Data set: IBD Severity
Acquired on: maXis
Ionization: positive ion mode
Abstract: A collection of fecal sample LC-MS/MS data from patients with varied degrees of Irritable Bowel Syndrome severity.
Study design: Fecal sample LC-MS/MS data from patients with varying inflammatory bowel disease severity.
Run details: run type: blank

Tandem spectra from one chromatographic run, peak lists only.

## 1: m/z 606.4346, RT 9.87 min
(121.099,6%);(181.082,5%);(188.109,6%);(189.130,17%);(190.124,14%);(216.134,5%);(217.120,40%);(218.122,9%);(235.133,43%);(236.133,7%);(258.147,58%);(259.149,13%);(276.158,100%);(277.161,25%);(294.170,9%);(295.155,5%);(304.157,8%);(322.163,60%);(323.170,15%);(336.180,43%);(337.178,7%);(364.173,21%);(382.185,6%);(434.288,42%);(435.293,10%);(448.305,5%);(494.307,6%);(606.439,26%)

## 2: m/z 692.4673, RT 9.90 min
(123.040,7%);(137.058,6%);(181.083,8%);(184.074,11%);(191.105,7%);(211.062,9%);(223.096,7%);(228.087,9%);(237.112,8%);(271.105,6%);(284.150,18%);(302.167,7%);(340.214,12%);(363.173,8%);(369.186,10%);(387.205,7%);(450.274,9%);(498.345,11%);(520.324,9%);(580.349,15%);(581.340,7%);(610.467,12%);(611.467,8%);(632.441,46%);(633.445,14%);(689.513,8%);(690.527,11%);(692.464,100%)

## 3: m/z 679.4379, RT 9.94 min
(99.045,9%);(123.040,8%);(123.080,11%);(133.094,8%);(177.084,10%);(178.094,11%);(181.081,16%);(191.068,9%);(193.082,14%);(195.104,15%);(211.094,9%);(221.077,16%);(222.080,8%);(235.128,7%);(239.086,42%);(257.094,22%);(320.146,7%);(331.222,9%);(339.173,8%);(395.187,9%);(477.313,11%);(505.265,10%);(507.280,7%);(617.380,13%);(619.413,14%);(677.414,17%);(677.492,11%);(679.433,100%)

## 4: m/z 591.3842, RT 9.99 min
(139.075,9%);(149.063,10%);(153.050,10%);(161.059,9%);(165.054,27%);(183.061,15%);(189.129,9%);(193.048,26%);(198.081,9%);(207.069,7%);(209.084,9%);(211.057,31%);(212.058,7%);(213.072,11%);(227.126,8%);(229.070,32%);(267.071,8%);(277.100,7%);(285.134,18%);(310.309,7%);(327.160,11%);(327.350,7%);(333.201,9%);(392.996,7%);(419.232,13%);(481.281,18%);(589.420,12%);(591.381,100%)

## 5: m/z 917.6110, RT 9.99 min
(259.163,6%);(271.116,6%);(415.174,86%);(416.176,15%);(471.234,83%);(472.240,28%);(473.238,5%);(527.300,100%);(528.298,37%);(529.307,7%);(563.224,17%);(564.228,6%);(581.234,61%);(582.239,15%);(583.362,10%);(619.287,16%);(620.282,5%);(637.296,47%);(638.304,18%);(675.350,21%);(676.346,10%);(677.362,7%);(693.359,15%);(694.369,12%);(731.415,22%);(732.430,8%);(749.413,11%);(787.474,5%)

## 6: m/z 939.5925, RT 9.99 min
(109.105,4%);(365.145,3%);(369.188,5%);(415.179,5%);(416.172,7%);(471.234,8%);(472.234,7%);(483.267,3%);(519.402,3%);(527.313,5%);(528.312,7%);(529.306,6%);(581.234,6%);(582.244,5%);(587.428,3%);(637.284,7%);(638.304,4%);(639.312,3%);(640.289,3%);(640.427,7%);(676.368,3%);(677.350,3%);(694.371,8%);(750.414,4%);(751.433,3%);(936.648,4%);(937.629,3%);(939.596,100%)

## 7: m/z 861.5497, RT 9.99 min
(219.099,4%);(219.171,6%);(221.114,4%);(267.119,5%);(323.182,5%);(415.173,98%);(416.178,29%);(471.235,100%);(472.235,27%);(473.246,9%);(527.300,94%);(528.301,21%);(529.303,5%);(563.221,26%);(564.229,17%);(581.235,29%);(582.241,9%);(583.363,12%);(619.290,10%);(637.298,16%);(638.300,7%);(675.349,9%);(676.364,12%);(693.354,7%);(731.414,11%);(732.420,4%);(859.568,8%);(861.545,15%)

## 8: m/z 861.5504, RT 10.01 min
(149.059,11%);(163.113,7%);(267.118,6%);(393.194,3%);(415.172,99%);(416.175,33%);(417.178,7%);(471.235,100%);(472.237,30%);(527.296,90%);(528.304,32%);(529.306,4%);(563.227,24%);(564.227,6%);(581.234,35%);(582.237,10%);(583.360,10%);(584.363,6%);(619.292,16%);(620.295,10%);(637.294,20%);(638.301,9%);(675.345,23%);(676.346,10%);(693.361,7%);(731.406,14%);(732.417,8%);(749.426,4%)

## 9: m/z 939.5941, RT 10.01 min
(125.104,3%);(153.043,3%);(220.169,5%);(227.089,3%);(359.049,2%);(386.187,3%);(393.147,3%);(415.182,5%);(416.184,5%);(417.173,4%);(464.232,4%);(471.242,9%);(473.230,2%);(527.305,7%);(528.299,9%);(529.313,5%);(582.242,4%);(583.357,5%);(620.284,3%);(637.300,6%);(638.298,8%);(675.347,5%);(693.369,3%);(694.371,6%);(695.368,4%);(751.436,3%);(937.551,3%);(939.592,100%)

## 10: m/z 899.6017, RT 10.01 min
(75.010,2%);(141.086,3%);(147.047,2%);(180.076,3%);(183.051,3%);(219.174,34%);(220.179,10%);(221.175,4%);(237.147,3%);(239.123,2%);(261.110,3%);(338.211,3%);(339.152,3%);(367.165,4%);(427.185,3%);(531.467,3%);(540.277,2%);(552.287,3%);(591.374,3%);(681.423,4%);(899.605,100%)

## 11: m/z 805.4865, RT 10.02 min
(107.048,4%);(139.110,6%);(141.055,4%);(149.057,7%);(163.112,10%);(311.154,5%);(379.207,7%);(399.157,4%);(407.269,4%);(415.175,100%);(416.178,25%);(447.305,4%);(471.235,74%);(472.241,28%);(473.238,8%);(527.295,70%);(528.298,20%);(529.298,7%);(563.223,24%);(564.231,8%);(581.234,6%);(619.281,6%);(620.289,6%);(621.299,5%);(637.291,5%);(675.351,10%);(676.365,5%);(731.421,15%)

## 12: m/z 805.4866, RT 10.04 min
(149.058,18%);(157.118,8%);(163.108,11%);(205.126,7%);(329.170,5%);(340.137,6%);(367.182,6%);(415.173,100%);(416.179,23%);(435.215,5%);(443.213,6%);(471.237,76%);(472.241,31%);(527.297,87%);(528.299,30%);(543.341,6%);(563.222,15%);(564.230,17%);(581.234,19%);(582.235,6%);(583.348,8%);(584.359,6%);(619.288,14%);(620.296,9%);(637.292,8%);(675.356,15%);(731.400,7%);(732.417,7%)
